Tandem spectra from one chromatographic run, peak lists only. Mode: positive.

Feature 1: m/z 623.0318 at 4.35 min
393.970 21
413.976 15
415.972 15
455.987 18
475.992 22
477.989 38
540.005 91
541.007 12
558.016 31
623.031 100

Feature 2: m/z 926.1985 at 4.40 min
305.172 100
306.177 13
644.011 13
922.013 5
923.016 5

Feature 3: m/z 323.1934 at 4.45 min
105.073 45
119.059 62
131.091 50
149.100 80
189.165 52
201.191 46
208.131 50
240.088 46
307.190 58
323.193 100

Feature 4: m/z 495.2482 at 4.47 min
120.084 19
165.055 16
188.070 35
233.164 15
302.148 49
303.152 17
304.145 100
332.140 82
334.153 17
445.223 32

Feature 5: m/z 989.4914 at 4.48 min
302.149 100
332.137 52
415.230 22
441.193 26
445.223 98
690.365 24
746.368 96
747.371 37
961.493 23
989.486 63

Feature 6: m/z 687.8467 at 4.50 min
216.099 78
302.150 100
303.157 17
304.145 30
332.137 32
333.141 12
415.231 15
445.221 45
446.222 16
594.280 18

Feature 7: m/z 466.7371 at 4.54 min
120.085 18
157.079 28
159.115 62
188.071 24
302.151 33
304.143 100
305.148 20
332.139 97
333.142 19
445.221 42

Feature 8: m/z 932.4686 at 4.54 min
302.150 97
304.147 36
332.139 84
333.141 17
415.230 16
445.222 95
446.228 25
746.367 100
747.370 50
932.463 34

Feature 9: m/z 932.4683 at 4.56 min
302.148 77
304.144 24
332.138 60
333.142 15
445.222 76
446.229 20
746.367 100
747.366 44
748.370 14
932.470 26

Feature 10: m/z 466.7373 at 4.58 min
120.085 17
159.116 68
187.111 19
188.070 21
302.149 27
304.143 100
305.146 28
332.140 73
441.194 17
445.221 24

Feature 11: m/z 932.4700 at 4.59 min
302.149 95
303.154 20
304.143 33
332.139 71
415.235 20
445.224 81
446.225 26
746.370 100
747.371 44
932.473 33

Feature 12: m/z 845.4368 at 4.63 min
284.140 30
302.148 100
303.153 20
304.146 25
403.212 78
404.216 23
431.206 92
544.292 44
545.297 25
845.431 32

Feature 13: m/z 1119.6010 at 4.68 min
111.079 5
145.101 5
203.094 5
228.139 6
357.255 5
447.131 5
526.279 6
609.253 5
622.053 6
1119.611 100

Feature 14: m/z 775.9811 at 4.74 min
282.181 51
299.171 52
375.222 20
384.224 70
395.264 24
497.307 34
679.413 24
697.424 19
769.483 100
770.486 43

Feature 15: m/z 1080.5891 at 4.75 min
159.096 5
197.070 5
310.186 8
444.776 5
470.268 5
701.288 5
760.722 5
790.663 5
941.813 6
1080.592 100

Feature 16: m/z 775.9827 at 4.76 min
214.119 33
282.181 90
299.173 87
357.213 25
384.223 100
385.222 24
395.263 25
497.305 60
769.488 89
770.486 46

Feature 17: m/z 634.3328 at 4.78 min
159.096 69
245.127 43
271.070 49
289.083 56
299.072 46
299.103 73
301.082 49
317.110 100
327.097 78
345.109 65

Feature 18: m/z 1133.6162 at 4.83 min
104.111 1
260.152 1
342.173 2
409.128 1
425.247 1
427.236 2
512.279 1
513.307 1
789.186 1
1133.619 100

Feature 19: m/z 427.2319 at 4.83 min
125.063 36
151.065 13
151.080 18
159.094 100
187.087 9
198.141 9
225.129 10
231.176 10
249.185 94
250.185 21

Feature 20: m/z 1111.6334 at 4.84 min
342.182 22
424.254 17
427.232 100
428.237 26
512.287 35
513.287 14
524.287 12
583.323 25
668.373 26
669.391 11

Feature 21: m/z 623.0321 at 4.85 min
393.970 22
413.977 14
415.971 12
455.986 20
475.992 21
477.988 36
540.005 96
541.007 12
558.016 33
623.032 100

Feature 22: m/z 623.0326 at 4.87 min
393.970 19
413.976 15
415.971 13
455.986 18
475.993 22
477.988 39
540.005 100
541.009 11
558.016 34
623.032 91

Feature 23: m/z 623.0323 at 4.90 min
331.953 13
393.969 22
413.976 16
415.972 14
455.986 22
475.993 22
477.989 43
540.006 100
558.018 36
623.034 97

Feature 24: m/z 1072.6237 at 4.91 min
303.169 22
388.223 100
389.226 22
424.253 19
427.231 26
440.251 21
485.275 19
512.288 44
583.324 25
668.378 23

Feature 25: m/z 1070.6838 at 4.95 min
301.174 19
400.243 46
485.296 100
486.301 20
599.337 39
698.407 50
783.462 54
784.463 31
840.484 30
953.573 25

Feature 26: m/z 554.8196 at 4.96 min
104.112 14
184.075 100
185.075 6
312.118 12
326.140 5
368.183 5
423.237 19
424.236 6
552.335 6
554.821 9

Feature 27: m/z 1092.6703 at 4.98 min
119.090 7
165.099 7
427.233 7
428.238 7
512.287 8
574.314 8
593.300 8
954.578 7
1090.661 7
1092.673 100

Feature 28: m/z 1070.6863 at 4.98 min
244.153 30
388.225 39
400.238 46
485.299 100
599.339 40
698.408 50
783.465 43
784.467 23
840.486 25
841.488 22

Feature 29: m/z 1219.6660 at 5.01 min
104.114 4
342.177 3
425.248 3
427.240 7
428.244 3
635.316 3
1215.670 7
1216.660 8
1217.660 4
1219.662 100

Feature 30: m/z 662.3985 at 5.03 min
197.131 29
199.110 47
270.145 50
282.181 92
339.165 100
357.175 46
452.249 78
453.253 23
470.259 30
555.311 31

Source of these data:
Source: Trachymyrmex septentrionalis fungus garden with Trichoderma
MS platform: impact
Treatment: Trichoderma sp. JKS1879
Material: fungus garden
Extract: dichloromethane-methanol 2:1
Title: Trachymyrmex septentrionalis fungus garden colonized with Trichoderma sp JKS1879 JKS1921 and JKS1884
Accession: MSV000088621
